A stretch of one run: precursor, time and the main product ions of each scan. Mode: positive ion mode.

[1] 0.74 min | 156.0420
156.0421 100; 113.9637 93; 72.9374 74; 131.9742 50; 90.9477 29; 115.9639 20; 74.0967 15; 130.0628 14; 114.9652 14; 132.9767 8; 74.9377 5; 73.9379 5; 132.9584 5; 133.9749 4; 108.9584 4; 142.1349 3

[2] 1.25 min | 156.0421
156.0422 100; 113.9638 97; 72.9374 80; 131.9744 47; 90.9477 28; 115.9642 22; 114.9672 18; 74.0967 18; 130.0631 15; 73.9380 10; 132.9757 9; 133.9742 8; 56.9654 7; 108.9582 6; 74.9378 4; 67.9423 3

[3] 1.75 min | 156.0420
156.0421 100; 113.9637 80; 72.9374 52; 131.9742 40; 90.9476 22; 74.0967 17; 130.0631 12; 115.9640 12; 114.9665 9; 73.9378 8; 132.9763 8; 108.9587 4; 74.9380 4; 58.0656 3; 112.0528 3

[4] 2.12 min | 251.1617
251.1618 100; 193.0831 14

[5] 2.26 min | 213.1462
213.1461 100; 149.9405 18; 172.9893 7; 123.0417 7; 131.9294 7; 88.0758 6; 83.0857 5; 102.0683 5; 93.9097 5; 91.9796 5

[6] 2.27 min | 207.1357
207.1359 100; 115.9641 56; 84.9598 50; 133.9747 19; 143.9968 16; 149.0594 9; 125.9861 8; 102.9706 6; 184.0025 6; 137.0962 5; 59.8926 4; 67.9951 4

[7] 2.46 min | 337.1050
337.1041 100; 64.9778 20; 123.0415 8; 249.1806 7; 208.8901 6; 111.9534 6; 200.9506 5; 122.1160 5

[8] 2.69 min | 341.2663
341.2663 100; 86.0601 19; 123.0418 8; 103.0865 8; 282.2773 6; 250.0927 5; 85.0758 5

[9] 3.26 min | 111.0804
111.0805 100; 93.0701 22; 55.0548 20; 91.0542 10; 70.0403 9; 70.0656 8; 67.0547 5

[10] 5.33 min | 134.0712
134.0712 100; 64.9277 10; 107.0605 10

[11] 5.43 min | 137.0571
95.0856 100; 109.0763 69; 137.0577 60; 109.1010 53; 95.0605 53; 110.0713 41

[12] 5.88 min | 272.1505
272.1485 100; 230.1404 56; 148.0871 48; 124.0869 35; 231.1241 29; 254.2480 16; 189.1130 16; 231.1439 14; 190.0977 12; 172.0875 11; 254.1404 11; 107.0604 9; 266.9237 9; 112.8519 8

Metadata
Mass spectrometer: Q Exactive
Run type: blank
Method: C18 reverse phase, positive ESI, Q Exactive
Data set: SD Zoo - Rhino fecal samples 2019
